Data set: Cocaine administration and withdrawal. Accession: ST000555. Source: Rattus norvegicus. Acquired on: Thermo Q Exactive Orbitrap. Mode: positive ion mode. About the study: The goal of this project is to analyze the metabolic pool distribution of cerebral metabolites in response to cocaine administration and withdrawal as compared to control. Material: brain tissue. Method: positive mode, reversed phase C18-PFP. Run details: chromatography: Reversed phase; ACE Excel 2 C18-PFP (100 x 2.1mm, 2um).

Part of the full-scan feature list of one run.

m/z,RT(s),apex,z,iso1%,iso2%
905.6,217,4.6e4,1,58,-
921.0,217,1.4e5,-,-,-
861.1,217,5.2e4,1,26,-
927.8,217,3.7e4,-,-,-
959.7,217,3.0e4,-,-,-
891.6,218,4.7e4,-,-,-
268.1,218,3.4e4,-,-,-
973.2,218,3.2e4,-,-,-
251.2,218,3.0e4,-,-,-
813.1,218,8.9e4,-,-,-
518.4,218,4.0e4,1,21,-
235.2,218,3.6e4,-,-,-
273.2,218,3.6e4,-,-,-
952.6,218,3.5e4,-,-,-
394.3,219,5.1e4,-,-,-
287.1,219,3.8e4,-,-,-
153.2,219,6.2e4,-,-,-
855.2,219,3.8e4,-,-,-
345.3,219,3.4e4,-,-,-
669.3,219,3.3e4,-,-,-
352.3,219,1.4e5,1,18,-
392.8,219,8.5e4,-,-,-
460.4,219,6.1e4,1,41,-
784.4,219,5.6e4,1,49,-
403.7,219,4.7e4,-,-,-
384.2,219,3.7e4,-,-,-
834.8,220,3.7e4,-,-,-
704.7,220,3.4e4,-,-,-
540.4,220,5.6e4,-,-,-
103.2,221,7.5e4,-,-,-
901.5,221,6.7e4,-,-,-
382.1,221,4.0e4,-,-,-
121.2,221,3.7e4,-,-,-
820.5,221,5.6e4,-,-,-
819.8,221,5.3e4,-,-,-
901.8,222,1.3e5,-,-,-
909.5,222,6.1e4,-,-,-
387.4,222,4.4e4,-,-,-
397.0,222,4.1e4,-,-,-
190.1,222,3.6e4,-,-,-
907.5,222,3.5e4,-,-,-
432.0,222,3.0e4,-,-,-
318.1,222,3.0e4,-,-,-
168.1,222,1.2e5,-,-,-
395.2,222,1.1e5,-,-,-
359.2,222,1.0e5,-,-,-
415.5,222,9.4e4,-,-,-
400.2,222,7.9e4,-,-,-
430.9,222,6.4e4,-,-,-
409.1,222,6.1e4,-,-,-
902.4,222,4.9e4,-,-,-
321.1,222,4.9e4,-,-,-
394.3,222,4.5e4,-,-,-
392.2,222,3.5e4,-,-,-
405.3,222,3.2e4,-,-,-
475.1,222,3.1e4,-,-,-
183.0,223,1.4e5,-,-,-
166.3,223,1.3e5,-,-,-
429.9,223,9.3e4,-,-,-
407.1,223,7.5e4,-,-,-
363.2,223,6.2e4,-,-,-
429.0,223,4.6e4,-,-,-
373.1,223,4.6e4,-,-,-
311.5,223,4.4e4,-,-,-
482.3,223,4.2e4,-,-,-
399.0,223,4.1e4,-,-,-
408.2,223,4.0e4,-,-,-
476.4,223,3.6e4,-,-,-
290.1,223,3.6e4,-,-,-
466.7,223,3.6e4,1,49,-
805.4,223,3.2e4,1,62,-
411.1,223,3.2e4,-,-,-
414.7,223,9.7e4,-,-,-
406.3,223,4.1e4,-,-,-
425.8,223,3.9e4,-,-,-
794.3,223,3.1e4,-,-,-
361.2,223,9.5e4,1,39,-
562.4,223,6.3e4,-,-,-
345.2,223,4.3e4,-,-,-
346.2,223,3.7e4,-,-,-
383.2,223,3.2e4,-,-,-
312.1,223,3.1e4,-,-,-
376.1,224,8.0e4,-,-,-
360.2,224,6.6e4,-,-,-
724.9,224,3.2e4,-,-,-
916.4,224,1.4e5,1,34,-
331.2,224,3.8e4,-,-,-
276.2,225,6.9e4,-,-,-
375.1,225,5.7e4,-,-,-
831.7,225,3.8e4,1,46,-
661.0,225,3.8e4,-,-,-
437.0,226,9.0e4,-,-,-
584.5,226,7.7e4,-,-,-
438.3,226,6.1e4,-,-,-
873.9,226,4.8e4,-,-,-
428.3,226,4.3e4,1,46,-
313.2,226,8.7e4,-,-,-
874.3,226,8.1e4,-,-,-
710.6,226,5.4e4,-,-,-
872.3,226,4.9e4,-,-,-
